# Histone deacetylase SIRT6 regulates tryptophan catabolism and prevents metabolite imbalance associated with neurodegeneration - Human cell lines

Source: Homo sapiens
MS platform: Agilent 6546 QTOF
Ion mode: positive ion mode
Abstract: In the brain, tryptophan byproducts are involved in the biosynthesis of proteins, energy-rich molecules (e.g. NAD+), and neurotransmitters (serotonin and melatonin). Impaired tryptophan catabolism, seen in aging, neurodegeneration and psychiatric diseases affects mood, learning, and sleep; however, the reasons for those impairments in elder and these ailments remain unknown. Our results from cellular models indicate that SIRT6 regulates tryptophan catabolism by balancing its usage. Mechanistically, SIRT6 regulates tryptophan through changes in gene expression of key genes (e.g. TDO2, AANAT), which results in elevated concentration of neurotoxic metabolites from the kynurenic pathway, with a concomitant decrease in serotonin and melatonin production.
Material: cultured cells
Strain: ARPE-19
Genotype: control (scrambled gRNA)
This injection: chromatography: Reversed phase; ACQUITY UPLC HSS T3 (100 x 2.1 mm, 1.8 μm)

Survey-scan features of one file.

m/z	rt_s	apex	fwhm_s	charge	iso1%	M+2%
408.106	173	1.8e4	5	-	-	-
190.053	173	1.6e4	9	-	-	-
378.132	174	5.6e4	6	1	18	-
247.111	174	2.1e4	6	-	-	-
171.063	174	1.9e4	11	-	-	-
400.114	174	1.4e4	5	-	-	-
177.102	176	1.3e5	6	-	-	-
160.076	176	5.9e4	8	1	13	-
220.064	176	4.0e4	6	-	-	-
283.128	176	3.2e4	6	-	-	-
229.154	176	2.0e4	8	-	-	-
250.093	177	1.0e5	5	1	13	-
491.087	177	5.0e4	9	1	20	-
380.148	177	4.4e4	6	-	-	-
513.069	177	1.6e4	9	-	-	-
267.134	178	7.5e4	6	1	16	-
429.245	178	3.4e4	8	1	26	-
199.057	178	2.2e4	6	-	-	-
618.872	178	2.0e4	45	-	-	-
100.112	180	9.0e4	6	-	-	-
159.092	180	5.1e4	6	-	-	-
269.110	180	3.4e4	6	-	-	-
235.111	180	2.5e4	5	-	-	-
211.108	180	2.3e4	5	-	-	-
203.139	180	1.7e4	8	-	-	-
628.901	181	2.7e4	43	-	-	-
174.112	181	1.4e4	5	-	-	-
143.068	182	4.0e4	5	-	-	-
126.022	182	2.8e4	61	-	-	-
181.071	182	2.3e4	198	-	-	-
606.919	183	1.0e5	41	-	-	-
262.165	183	6.9e4	8	1	17	-
205.008	183	5.8e4	11	-	-	-
164.037	183	3.0e4	6	-	-	-
146.154	183	2.1e4	5	-	-	-
362.101	183	1.9e4	6	-	-	-
183.026	183	1.6e4	14	-	-	-
262.967	183	1.4e4	14	-	-	-
276.144	185	4.7e4	8	1	16	-
297.108	185	3.7e4	8	1	16	-
101.060	185	2.1e4	8	-	-	-
121.974	185	1.8e4	56	-	-	-
144.138	185	1.5e4	5	-	-	-
402.094	186	1.0e5	6	1	17	-
90.977	186	9.7e4	38	-	-	-
322.187	186	6.4e4	8	1	16	-
380.112	186	6.2e4	6	1	20	-
301.474	186	5.1e4	34	-	-	-
138.595	186	2.9e4	6	-	-	-
424.075	186	2.2e4	6	-	-	-
161.598	186	1.7e4	6	-	-	-
167.013	186	1.6e4	36	-	-	-
265.079	187	7.8e4	6	-	-	-
194.048	187	4.8e4	6	-	-	-
138.091	187	4.7e4	6	-	-	-
127.050	187	4.2e4	5	-	-	-
293.113	187	4.0e4	8	1	17	-
232.118	187	3.2e4	8	-	-	-
355.087	187	2.8e4	6	-	-	-
243.097	187	2.3e4	5	-	-	-
125.986	187	2.2e4	43	-	-	-
578.923	187	2.1e4	43	-	-	-
607.921	187	1.9e4	41	1	36	-
238.012	187	1.8e4	5	-	-	-
323.038	187	1.8e4	5	-	-	-
59.049	187	1.7e4	6	-	-	-
189.114	187	1.4e4	6	-	-	-
281.113	188	9.5e4	6	1	18	-
333.105	188	8.2e4	8	1	16	-
216.030	188	3.6e4	8	-	-	-
158.003	188	3.5e4	34	-	-	-
303.095	188	1.6e4	6	-	-	-
178.107	190	5.7e4	5	-	-	-
603.022	190	2.2e4	73	1	22	-
257.041	190	2.0e4	6	-	-	-
164.074	191	1.1e5	6	-	-	-
231.084	191	4.5e4	6	-	-	-
328.139	191	4.0e4	8	-	-	-
214.969	191	1.4e4	11	-	-	-
192.987	192	1.4e5	6	-	-	-
347.011	192	1.1e5	6	1	12	8
338.097	192	1.1e5	11	1	13	-
325.029	192	9.6e4	6	1	11	-
287.073	192	8.6e4	6	-	-	-
287.061	192	8.1e4	6	1	22	-
171.005	192	7.9e4	8	-	-	-
507.043	192	6.6e4	8	1	25	-
227.995	192	6.1e4	8	-	-	-
705.990	192	6.0e4	10	1	19	-
435.080	192	5.7e4	5	-	-	-
319.011	192	5.5e4	5	-	-	-
156.042	192	4.6e4	6	-	-	-
419.103	192	4.6e4	5	-	-	-
714.938	192	4.3e4	9	1	28	-
280.092	192	4.2e4	13	-	-	-
152.023	192	3.9e4	5	-	-	-
303.038	192	3.8e4	8	-	-	-
368.993	192	3.7e4	8	-	-	-
529.025	192	3.5e4	8	-	-	-
289.051	192	3.4e4	8	-	-	-
375.001	192	3.4e4	9	-	-	-
360.079	192	3.1e4	9	-	-	-
421.093	192	2.8e4	5	-	-	-
551.007	192	2.2e4	8	1	23	-
838.032	192	2.2e4	8	-	-	-
457.062	192	2.2e4	5	-	-	-
868.962	192	2.2e4	6	-	-	-
294.092	192	2.2e4	5	-	-	-
116.050	192	2.1e4	5	-	-	-
346.982	192	2.1e4	10	2	26	-
222.029	192	2.1e4	13	-	-	-
860.014	192	1.9e4	8	1	35	-
229.996	192	1.8e4	8	-	-	-
150.076	192	1.8e4	8	-	-	-
749.954	192	1.8e4	11	1	24	-
144.034	192	1.7e4	5	-	-	-
84.081	192	1.6e4	9	-	-	-
144.102	192	1.6e4	8	-	-	-
441.085	192	1.5e4	5	-	-	-
410.978	192	1.4e4	10	-	-	-
88.112	192	1.4e4	5	-	-	-
684.008	193	7.0e4	9	1	20	-
380.148	193	6.8e4	5	1	17	-
485.061	193	2.6e4	5	-	-	-
664.002	193	2.3e4	8	-	-	-
226.068	193	2.2e4	6	-	-	-
196.045	193	2.1e4	11	-	-	-
890.943	193	1.7e4	9	1	39	-
110.034	193	1.5e4	9	-	-	-
197.078	193	1.5e4	6	-	-	-
846.979	193	1.5e4	6	-	-	-
276.180	195	1.2e5	13	1	15	-
177.022	195	3.8e4	9	-	-	-
727.971	195	2.7e4	11	1	25	-
106.515	195	2.7e4	10	-	-	-
215.031	195	2.0e4	6	-	-	-
288.192	195	1.9e4	5	-	-	-
432.960	195	1.9e4	10	-	-	-
159.065	195	1.7e4	6	-	-	-
304.150	195	1.7e4	6	1	32	-
262.201	195	1.5e4	5	-	-	-
127.028	195	1.4e4	10	-	-	-
274.165	196	5.5e4	6	1	16	-
411.113	196	4.6e4	6	1	20	-
212.023	196	1.5e4	11	-	-	-
405.105	196	1.4e4	5	-	-	-
198.995	197	6.9e4	13	-	-	-
221.095	197	6.0e4	6	-	-	-
234.972	197	5.4e4	13	-	-	-
217.155	197	4.9e4	8	-	-	-
256.954	197	4.7e4	14	-	-	-
235.111	197	2.9e4	6	-	-	-
236.969	197	1.9e4	14	-	-	-
346.161	197	1.7e4	6	-	-	-
483.991	197	1.5e4	60	-	-	-
267.097	198	6.9e4	6	1	17	-
289.079	198	3.7e4	5	-	-	-
293.060	198	1.8e4	4	-	-	-
314.912	198	1.4e4	16	-	-	-
279.134	200	9.7e4	6	1	17	-
161.018	200	6.7e4	6	-	-	-
117.055	200	5.9e4	6	-	-	-
194.117	200	2.5e4	51	-	-	-
218.977	200	2.1e4	5	-	-	-
315.042	200	1.7e4	5	-	-	-
416.109	201	1.3e5	8	1	20	8
438.091	201	5.0e4	8	1	15	-
262.084	201	2.7e4	5	1	26	-
460.073	201	2.2e4	8	-	-	-
262.165	202	6.7e4	6	-	-	-
338.132	202	1.8e4	8	-	-	-
135.003	202	1.8e4	14	-	-	-
346.196	202	1.4e4	6	-	-	-
138.906	203	6.2e4	10	-	-	-
301.474	203	5.9e4	14	-	-	-
140.903	203	3.9e4	10	-	-	-
61.039	203	3.4e4	15	-	-	-
280.961	203	2.5e4	14	-	-	-
628.901	203	2.3e4	13	1	23	-
198.862	203	1.9e4	9	-	-	-
196.865	203	1.7e4	10	-	-	-
640.853	203	1.6e4	11	-	-	-
260.160	205	4.8e4	6	-	-	-
141.052	205	3.5e4	5	-	-	-
101.060	205	3.0e4	6	-	-	-
321.987	205	2.1e4	14	2	33	-
59.049	205	1.8e4	8	-	-	-
219.134	206	1.2e5	8	1	12	-
233.078	206	5.5e4	5	-	-	-
212.149	206	2.5e4	5	-	-	-
241.115	206	2.2e4	10	-	-	-
354.129	206	1.6e4	5	-	-	-
268.009	207	6.0e4	11	-	-	-
153.139	207	4.3e4	9	-	-	-
367.197	207	2.6e4	10	-	-	-
270.005	207	1.9e4	11	-	-	-
325.967	207	1.6e4	4	-	-	-
243.170	208	1.2e5	10	1	15	-
360.201	208	1.1e5	5	1	20	-
107.049	210	1.4e5	6	1	8	-
